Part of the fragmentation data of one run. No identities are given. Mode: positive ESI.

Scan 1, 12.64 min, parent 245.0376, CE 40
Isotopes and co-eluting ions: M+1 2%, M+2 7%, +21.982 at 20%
peak 151.984 936 / peak 155.990 1000 / peak 186.936 724 / peak 195.822 726 / peak 215.105 799 / peak 245.038 837

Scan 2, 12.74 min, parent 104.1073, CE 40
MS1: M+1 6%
peak 60.082 580 / peak 61.085 1000 / peak 69.814 340 / peak 95.902 419

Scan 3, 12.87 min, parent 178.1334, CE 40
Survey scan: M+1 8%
peak 70.066 23 / peak 72.359 19 / peak 148.863 20 / peak 178.134 1000

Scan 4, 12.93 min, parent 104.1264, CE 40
peak 51.956 76 / peak 58.066 136 / peak 59.961 66 / peak 60.082 1000

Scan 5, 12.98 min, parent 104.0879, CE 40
peak 58.066 121 / peak 59.074 36 / peak 60.081 1000

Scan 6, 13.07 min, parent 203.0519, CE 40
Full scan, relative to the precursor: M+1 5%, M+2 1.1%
peak 61.931 112 / peak 67.086 116 / peak 178.920 112 / peak 203.053 1000

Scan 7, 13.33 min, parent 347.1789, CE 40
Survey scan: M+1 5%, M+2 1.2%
peak 62.650 108 / peak 68.777 109 / peak 96.479 109 / peak 115.402 133 / peak 140.609 134 / peak 182.146 127 / peak 216.582 1000 / peak 245.695 128 / peak 347.178 133

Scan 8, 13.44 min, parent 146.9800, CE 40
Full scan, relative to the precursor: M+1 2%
peak 52.991 221 / peak 63.674 207 / peak 64.928 439 / peak 123.964 1000

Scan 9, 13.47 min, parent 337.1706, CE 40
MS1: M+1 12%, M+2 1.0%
peak 61.822 121 / peak 104.205 129 / peak 106.302 117 / peak 112.291 123 / peak 123.680 116 / peak 216.694 1000 / peak 274.985 121 / peak 312.025 131

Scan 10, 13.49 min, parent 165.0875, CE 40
peak 74.050 46 / peak 88.060 67 / peak 89.068 220 / peak 97.086 48 / peak 100.056 98 / peak 102.072 57 / peak 118.079 1000 / peak 127.082 45 / peak 133.841 60 / peak 165.087 324

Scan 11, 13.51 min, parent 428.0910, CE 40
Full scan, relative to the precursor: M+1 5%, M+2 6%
peak 55.019 109 / peak 85.041 179 / peak 122.027 144 / peak 130.050 190 / peak 133.841 81 / peak 177.032 324 / peak 195.025 91 / peak 232.041 189 / peak 235.020 91 / peak 279.254 84 / peak 298.052 860 / peak 299.053 211 / peak 402.684 86 / peak 428.094 1000

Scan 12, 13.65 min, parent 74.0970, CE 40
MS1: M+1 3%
peak 74.061 28 / peak 74.097 1000

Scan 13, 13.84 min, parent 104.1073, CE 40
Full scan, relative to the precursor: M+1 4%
peak 58.066 36 / peak 60.081 450 / peak 77.088 16 / peak 104.107 1000

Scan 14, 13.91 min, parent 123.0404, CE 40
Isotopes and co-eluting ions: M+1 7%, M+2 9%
peak 80.050 221 / peak 86.876 175 / peak 100.025 1000 / peak 118.035 920

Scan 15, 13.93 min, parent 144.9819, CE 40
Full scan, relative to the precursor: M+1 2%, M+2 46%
peak 51.721 175 / peak 62.930 726 / peak 78.149 205 / peak 84.575 164 / peak 84.620 160 / peak 84.839 216 / peak 100.530 219 / peak 121.966 1000 / peak 130.884 173

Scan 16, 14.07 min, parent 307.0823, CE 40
peak 73.892 139 / peak 84.045 275 / peak 130.050 274 / peak 217.161 1000

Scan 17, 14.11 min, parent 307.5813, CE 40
peak 84.045 558 / peak 85.042 1000 / peak 131.046 562 / peak 186.945 324 / peak 279.259 370

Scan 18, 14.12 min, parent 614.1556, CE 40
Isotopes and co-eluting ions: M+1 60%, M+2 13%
peak 73.924 93 / peak 157.076 98 / peak 177.033 196 / peak 211.022 118 / peak 231.042 157 / peak 232.040 130 / peak 235.022 94 / peak 279.260 94 / peak 353.411 117 / peak 355.073 102 / peak 484.120 135 / peak 485.115 215 / peak 603.506 86 / peak 614.156 1000

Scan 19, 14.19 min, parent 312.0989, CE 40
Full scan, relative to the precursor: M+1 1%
peak 88.058 331 / peak 135.067 176 / peak 182.853 124 / peak 186.941 160 / peak 217.088 1000

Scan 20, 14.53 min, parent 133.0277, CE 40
peak 53.647 1000 / peak 55.760 966

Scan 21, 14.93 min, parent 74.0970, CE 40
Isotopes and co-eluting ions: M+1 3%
peak 59.120 26 / peak 74.097 1000

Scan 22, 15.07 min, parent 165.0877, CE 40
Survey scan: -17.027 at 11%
peak 89.068 169 / peak 91.892 97 / peak 118.079 1000 / peak 165.088 333

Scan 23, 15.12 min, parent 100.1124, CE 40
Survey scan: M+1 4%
peak 55.055 1000 / peak 58.185 422 / peak 81.243 410 / peak 83.086 960

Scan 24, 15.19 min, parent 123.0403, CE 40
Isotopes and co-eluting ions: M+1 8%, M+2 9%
peak 88.355 114 / peak 100.025 1000 / peak 118.035 934

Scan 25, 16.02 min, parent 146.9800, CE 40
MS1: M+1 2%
peak 50.111 284 / peak 60.336 322 / peak 63.313 326 / peak 64.928 579 / peak 88.357 258 / peak 105.659 285 / peak 123.964 1000 / peak 133.844 313

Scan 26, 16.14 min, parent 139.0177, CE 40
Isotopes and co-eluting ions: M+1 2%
peak 56.966 961 / peak 121.040 1000 / peak 123.018 754

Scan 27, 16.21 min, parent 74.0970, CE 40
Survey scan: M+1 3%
peak 54.835 24 / peak 61.208 24 / peak 70.824 24 / peak 74.097 1000

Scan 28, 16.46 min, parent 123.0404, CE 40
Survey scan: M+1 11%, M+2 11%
peak 88.005 116 / peak 100.025 853 / peak 111.021 122 / peak 118.035 1000

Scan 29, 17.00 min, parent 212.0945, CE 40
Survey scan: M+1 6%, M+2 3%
peak 57.058 33 / peak 58.066 39 / peak 133.842 35 / peak 157.073 46 / peak 186.940 39 / peak 212.095 1000

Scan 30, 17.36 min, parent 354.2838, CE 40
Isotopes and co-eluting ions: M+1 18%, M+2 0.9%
peak 65.708 91 / peak 79.927 102 / peak 206.428 99 / peak 216.497 1000 / peak 247.470 110 / peak 265.213 106 / peak 351.602 104

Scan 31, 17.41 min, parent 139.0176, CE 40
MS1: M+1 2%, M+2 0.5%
peak 55.727 887 / peak 62.658 1000 / peak 63.259 913 / peak 64.899 853 / peak 117.127 969

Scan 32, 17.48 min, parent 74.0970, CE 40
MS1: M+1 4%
peak 50.252 25 / peak 56.549 31 / peak 62.696 30 / peak 74.097 1000

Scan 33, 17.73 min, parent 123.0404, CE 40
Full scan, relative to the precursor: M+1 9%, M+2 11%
peak 100.025 1000 / peak 117.107 111 / peak 118.035 913

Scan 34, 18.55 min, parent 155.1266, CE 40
peak 50.557 87 / peak 62.226 94 / peak 90.095 1000 / peak 90.647 97 / peak 100.533 106 / peak 100.719 104 / peak 136.270 109 / peak 137.103 411

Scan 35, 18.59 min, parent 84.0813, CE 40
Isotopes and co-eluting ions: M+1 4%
peak 54.116 39 / peak 56.050 291 / peak 56.245 42 / peak 56.548 60 / peak 58.699 50 / peak 62.658 64 / peak 76.112 43 / peak 84.081 1000

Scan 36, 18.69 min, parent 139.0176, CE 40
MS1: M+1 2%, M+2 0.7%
peak 51.292 682 / peak 56.966 865 / peak 92.111 847 / peak 115.406 794 / peak 121.040 1000 / peak 133.693 737

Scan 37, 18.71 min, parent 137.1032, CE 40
peak 54.300 76 / peak 78.267 87 / peak 88.357 97 / peak 90.095 1000 / peak 100.532 105 / peak 108.344 76 / peak 115.455 82 / peak 137.103 251

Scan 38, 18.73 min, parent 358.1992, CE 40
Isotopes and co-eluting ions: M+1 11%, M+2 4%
peak 157.084 175 / peak 212.095 1000 / peak 344.108 156 / peak 346.257 130

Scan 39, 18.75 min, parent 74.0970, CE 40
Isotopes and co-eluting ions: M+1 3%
peak 52.939 21 / peak 57.611 24 / peak 74.097 1000

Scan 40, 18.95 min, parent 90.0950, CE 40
peak 59.068 54 / peak 60.057 291 / peak 72.081 246 / peak 90.095 1000

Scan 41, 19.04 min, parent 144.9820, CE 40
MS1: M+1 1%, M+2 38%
peak 55.605 240 / peak 56.532 214 / peak 62.930 736 / peak 63.565 220 / peak 65.159 275 / peak 108.746 245 / peak 121.967 1000 / peak 133.842 289

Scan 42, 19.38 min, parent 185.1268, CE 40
peak 64.051 875 / peak 75.076 1000 / peak 122.085 459 / peak 175.795 322 / peak 176.212 331 / peak 185.127 819

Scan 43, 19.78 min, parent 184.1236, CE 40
peak 53.291 853 / peak 62.659 1000 / peak 83.491 799 / peak 99.623 775 / peak 100.011 713 / peak 157.081 996

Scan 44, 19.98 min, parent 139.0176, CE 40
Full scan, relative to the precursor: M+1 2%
peak 50.196 871 / peak 55.447 876 / peak 56.437 845 / peak 83.119 872 / peak 97.638 1000 / peak 121.040 989

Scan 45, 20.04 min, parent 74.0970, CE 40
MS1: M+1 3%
peak 67.648 27 / peak 74.097 1000

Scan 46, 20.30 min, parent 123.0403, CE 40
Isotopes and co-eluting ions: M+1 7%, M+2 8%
peak 57.006 101 / peak 100.025 866 / peak 118.035 1000

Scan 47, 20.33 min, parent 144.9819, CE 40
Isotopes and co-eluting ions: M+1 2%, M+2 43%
peak 52.424 210 / peak 62.639 221 / peak 62.930 667 / peak 80.343 246 / peak 121.966 1000 / peak 133.060 228

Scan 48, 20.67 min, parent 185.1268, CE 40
peak 64.051 457 / peak 75.076 968 / peak 122.084 315 / peak 133.841 111 / peak 138.951 99 / peak 167.103 157 / peak 185.127 1000

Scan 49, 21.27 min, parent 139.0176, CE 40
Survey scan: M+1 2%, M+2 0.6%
peak 53.607 457 / peak 56.966 1000 / peak 62.657 508 / peak 88.346 466 / peak 93.045 595 / peak 131.662 514

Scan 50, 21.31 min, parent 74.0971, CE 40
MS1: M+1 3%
peak 51.081 25 / peak 56.548 25 / peak 57.336 23 / peak 63.400 26 / peak 74.097 1000

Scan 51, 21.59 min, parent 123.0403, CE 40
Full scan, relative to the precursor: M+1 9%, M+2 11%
peak 77.921 130 / peak 100.025 1000 / peak 118.035 956

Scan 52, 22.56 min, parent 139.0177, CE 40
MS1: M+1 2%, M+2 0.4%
peak 56.965 752 / peak 108.129 620 / peak 121.039 1000

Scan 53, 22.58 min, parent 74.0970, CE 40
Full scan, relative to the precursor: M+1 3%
peak 51.767 26 / peak 58.124 27 / peak 61.327 21 / peak 74.097 1000

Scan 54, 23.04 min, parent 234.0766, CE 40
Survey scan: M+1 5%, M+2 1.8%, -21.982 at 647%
peak 104.110 248 / peak 136.920 302 / peak 144.993 1000 / peak 157.079 373 / peak 234.076 847

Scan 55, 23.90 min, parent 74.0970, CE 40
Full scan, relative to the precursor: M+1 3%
peak 56.329 28 / peak 64.735 24 / peak 74.097 1000

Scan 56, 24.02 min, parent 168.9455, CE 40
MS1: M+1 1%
peak 62.656 83 / peak 62.982 81 / peak 67.660 72 / peak 78.268 73 / peak 107.456 74 / peak 125.447 75 / peak 128.954 1000 / peak 140.535 73

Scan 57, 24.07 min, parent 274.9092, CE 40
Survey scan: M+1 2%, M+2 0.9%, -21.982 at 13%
peak 62.982 56 / peak 128.954 1000 / peak 234.918 73 / peak 274.909 98

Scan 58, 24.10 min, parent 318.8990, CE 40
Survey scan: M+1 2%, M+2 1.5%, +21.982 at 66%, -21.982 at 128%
peak 62.982 63 / peak 85.865 39 / peak 128.954 1000 / peak 133.843 51 / peak 186.940 36 / peak 216.216 312 / peak 226.197 39 / peak 234.917 104 / peak 274.910 564

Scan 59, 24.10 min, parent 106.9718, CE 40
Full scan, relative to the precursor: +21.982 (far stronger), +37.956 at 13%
peak 58.565 900 / peak 87.965 1000 / peak 105.382 997

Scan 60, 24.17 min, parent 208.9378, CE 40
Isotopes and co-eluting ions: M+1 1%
peak 62.039 54 / peak 64.958 53 / peak 128.953 1000

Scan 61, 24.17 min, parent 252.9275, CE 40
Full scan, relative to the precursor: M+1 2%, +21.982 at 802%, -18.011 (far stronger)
peak 62.982 166 / peak 128.954 1000 / peak 186.935 159 / peak 189.195 123 / peak 212.034 182 / peak 234.919 155

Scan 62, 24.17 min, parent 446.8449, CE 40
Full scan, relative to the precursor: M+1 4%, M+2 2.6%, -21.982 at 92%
peak 128.954 974 / peak 133.841 49 / peak 186.939 48 / peak 212.908 56 / peak 214.887 50 / peak 226.190 56 / peak 279.235 42 / peak 340.881 145 / peak 353.433 54 / peak 446.846 1000

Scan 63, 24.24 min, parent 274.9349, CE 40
peak 128.954 1000 / peak 157.079 48 / peak 190.094 38 / peak 212.172 35 / peak 214.891 487 / peak 226.196 41 / peak 234.917 61

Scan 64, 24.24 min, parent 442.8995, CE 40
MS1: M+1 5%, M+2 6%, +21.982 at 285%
peak 75.045 680 / peak 189.123 764 / peak 226.190 850 / peak 279.255 752 / peak 291.228 1000 / peak 360.745 797

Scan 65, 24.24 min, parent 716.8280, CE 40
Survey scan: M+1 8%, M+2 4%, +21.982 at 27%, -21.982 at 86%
peak 62.982 122 / peak 92.929 45 / peak 128.954 852 / peak 157.079 57 / peak 158.029 63 / peak 186.936 59 / peak 284.933 52 / peak 446.844 219 / peak 486.839 1000 / peak 499.829 566 / peak 530.827 316 / peak 604.011 58 / peak 628.293 78 / peak 710.710 65

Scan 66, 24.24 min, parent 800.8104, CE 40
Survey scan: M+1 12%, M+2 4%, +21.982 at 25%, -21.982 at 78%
peak 75.890 69 / peak 125.852 61 / peak 128.954 565 / peak 157.080 82 / peak 182.176 60 / peak 226.206 64 / peak 271.114 64 / peak 552.809 1000 / peak 614.808 80 / peak 628.343 76 / peak 671.806 70 / peak 710.852 81

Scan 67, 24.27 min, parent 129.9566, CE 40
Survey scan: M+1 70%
peak 50.786 46 / peak 52.561 52 / peak 54.534 52 / peak 59.734 60 / peak 62.982 268 / peak 70.787 54 / peak 88.355 51 / peak 129.957 1000

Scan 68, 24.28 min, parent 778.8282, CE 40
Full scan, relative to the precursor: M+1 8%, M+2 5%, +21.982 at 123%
peak 128.953 695 / peak 133.844 76 / peak 223.275 81 / peak 276.998 83 / peak 352.182 87 / peak 446.846 91 / peak 486.840 1000 / peak 530.830 688 / peak 573.656 89 / peak 710.208 128

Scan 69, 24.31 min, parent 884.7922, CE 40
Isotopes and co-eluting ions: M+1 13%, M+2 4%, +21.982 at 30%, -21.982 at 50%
peak 128.953 476 / peak 133.840 90 / peak 178.220 88 / peak 186.936 83 / peak 215.196 1000 / peak 268.896 81 / peak 353.428 79 / peak 401.246 81 / peak 465.739 79 / peak 592.804 181 / peak 605.787 137 / peak 636.789 320 / peak 725.970 86 / peak 749.236 94

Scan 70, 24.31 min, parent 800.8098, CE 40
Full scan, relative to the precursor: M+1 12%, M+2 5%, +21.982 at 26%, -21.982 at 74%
peak 128.953 561 / peak 226.195 58 / peak 353.428 58 / peak 552.718 61 / peak 552.810 1000 / peak 583.808 88 / peak 612.491 41 / peak 614.808 50 / peak 628.305 62

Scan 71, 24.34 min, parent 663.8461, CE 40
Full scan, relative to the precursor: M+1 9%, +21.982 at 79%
peak 79.958 147 / peak 128.953 397 / peak 181.077 160 / peak 353.420 238 / peak 446.845 1000 / peak 604.062 170

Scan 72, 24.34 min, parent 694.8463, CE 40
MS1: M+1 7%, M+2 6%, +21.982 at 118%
peak 128.953 443 / peak 279.243 133 / peak 353.433 149 / peak 359.020 133 / peak 446.847 1000

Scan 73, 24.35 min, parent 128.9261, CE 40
peak 61.975 129 / peak 62.982 1000 / peak 100.918 56

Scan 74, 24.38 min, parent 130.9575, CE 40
peak 51.334 861 / peak 51.928 816 / peak 67.651 1000 / peak 100.530 932 / peak 116.181 938 / peak 117.682 938

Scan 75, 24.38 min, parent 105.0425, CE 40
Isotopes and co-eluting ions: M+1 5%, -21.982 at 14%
peak 59.927 659 / peak 61.189 704 / peak 61.230 838 / peak 68.200 744 / peak 88.322 1000 / peak 92.648 637

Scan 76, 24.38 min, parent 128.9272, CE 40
peak 61.975 92 / peak 62.982 1000 / peak 76.924 45

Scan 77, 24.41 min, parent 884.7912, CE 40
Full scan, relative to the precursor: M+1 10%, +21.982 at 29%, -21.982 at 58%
peak 128.953 1000 / peak 283.245 126 / peak 339.971 148 / peak 592.802 346 / peak 605.790 366 / peak 636.788 408 / peak 710.365 175

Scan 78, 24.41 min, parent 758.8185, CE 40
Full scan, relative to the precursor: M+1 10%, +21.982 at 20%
peak 59.908 153 / peak 106.117 182 / peak 128.954 1000 / peak 279.247 193 / peak 300.849 194 / peak 519.819 294 / peak 541.818 645 / peak 628.319 208 / peak 710.691 253 / peak 710.806 275

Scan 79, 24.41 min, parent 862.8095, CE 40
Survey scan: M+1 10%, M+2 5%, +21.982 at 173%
peak 74.945 108 / peak 83.093 128 / peak 128.953 455 / peak 148.156 99 / peak 178.830 109 / peak 180.782 99 / peak 353.400 113 / peak 552.810 1000 / peak 614.807 271 / peak 686.008 124 / peak 710.799 188 / peak 717.432 132

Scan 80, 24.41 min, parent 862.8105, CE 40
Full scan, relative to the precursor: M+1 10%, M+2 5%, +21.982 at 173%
peak 62.982 134 / peak 112.001 113 / peak 128.953 486 / peak 188.181 131 / peak 260.863 118 / peak 279.267 124 / peak 364.312 135 / peak 519.880 129 / peak 520.396 158 / peak 552.811 1000 / peak 614.806 241

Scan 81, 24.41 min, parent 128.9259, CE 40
peak 62.982 1000 / peak 70.938 66 / peak 115.028 64

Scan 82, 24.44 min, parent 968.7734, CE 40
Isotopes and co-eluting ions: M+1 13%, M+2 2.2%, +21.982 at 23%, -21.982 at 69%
peak 62.983 89 / peak 128.954 944 / peak 334.864 61 / peak 390.084 70 / peak 628.304 77 / peak 658.775 1000 / peak 689.763 75 / peak 709.686 93 / peak 709.802 71 / peak 720.776 408

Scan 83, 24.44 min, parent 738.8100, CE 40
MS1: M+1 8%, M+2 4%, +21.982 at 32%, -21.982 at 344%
peak 58.002 84 / peak 70.934 78 / peak 77.946 74 / peak 128.954 662 / peak 226.192 142 / peak 298.269 93 / peak 400.138 86 / peak 552.808 1000 / peak 602.315 92 / peak 709.825 136

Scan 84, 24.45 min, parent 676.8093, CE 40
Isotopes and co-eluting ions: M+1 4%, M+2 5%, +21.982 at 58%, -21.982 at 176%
peak 62.982 82 / peak 128.954 590 / peak 133.847 35 / peak 157.075 36 / peak 157.088 48 / peak 353.438 39 / peak 419.651 33 / peak 552.809 1000 / peak 555.366 36

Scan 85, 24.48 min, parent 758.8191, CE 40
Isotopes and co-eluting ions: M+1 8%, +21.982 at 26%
peak 128.953 1000 / peak 226.171 168 / peak 279.249 186 / peak 373.444 155 / peak 519.823 325 / peak 541.817 823 / peak 710.659 304

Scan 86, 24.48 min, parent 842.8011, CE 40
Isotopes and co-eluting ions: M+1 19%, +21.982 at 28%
peak 128.953 1000 / peak 253.281 306 / peak 328.699 275 / peak 522.241 275 / peak 572.806 538 / peak 594.799 943 / peak 711.245 512 / peak 758.727 325

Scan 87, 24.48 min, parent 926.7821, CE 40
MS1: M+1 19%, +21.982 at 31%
peak 128.953 533 / peak 186.940 299 / peak 353.435 250 / peak 625.787 1000 / peak 628.351 273

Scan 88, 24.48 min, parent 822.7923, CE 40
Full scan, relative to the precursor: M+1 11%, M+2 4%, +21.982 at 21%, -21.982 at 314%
peak 62.982 77 / peak 128.954 1000 / peak 133.837 62 / peak 157.074 85 / peak 186.931 85 / peak 308.865 64 / peak 541.757 65 / peak 592.802 754 / peak 605.794 669 / peak 628.321 81 / peak 636.796 457 / peak 674.550 63 / peak 710.070 124 / peak 794.690 66

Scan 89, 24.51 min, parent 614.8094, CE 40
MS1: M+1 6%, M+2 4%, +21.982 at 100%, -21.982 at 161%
peak 63.981 93 / peak 92.857 132 / peak 128.954 913 / peak 217.826 105 / peak 307.939 94 / peak 353.420 149 / peak 487.334 110 / peak 552.808 1000

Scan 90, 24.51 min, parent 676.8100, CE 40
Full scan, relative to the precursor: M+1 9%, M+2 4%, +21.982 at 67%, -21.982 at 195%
peak 62.982 95 / peak 68.944 34 / peak 93.975 31 / peak 104.957 34 / peak 128.954 607 / peak 208.759 36 / peak 403.676 34 / peak 419.161 36 / peak 552.718 51 / peak 552.811 1000 / peak 593.403 34 / peak 628.350 41

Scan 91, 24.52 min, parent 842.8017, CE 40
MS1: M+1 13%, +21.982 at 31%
peak 110.896 197 / peak 125.102 207 / peak 128.954 811 / peak 250.099 201 / peak 572.275 231 / peak 572.804 347 / peak 594.799 1000 / peak 710.161 227 / peak 712.092 426

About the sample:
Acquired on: Thermo Q Exactive Orbitrap
Preparation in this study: DMEM plus 10% FBS, with or without 0.2 mM hydrogen peroxide for 30 min, frozen, extracted with methanol plus amino acid internal standards, dried, reconstituted. ZIC-pHILIC column, Q Exactive Orbitrap.
Material: DMEM with 10% fetal bovine serum
Run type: medium control
Run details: chromatography: HILIC; SeQuant ZIC-pHILIC 5um polymer, 150x2.1mm; group: DON
Project: Identifying a tryptophan derivative in hydrogen peroxide-treated cell culture medium
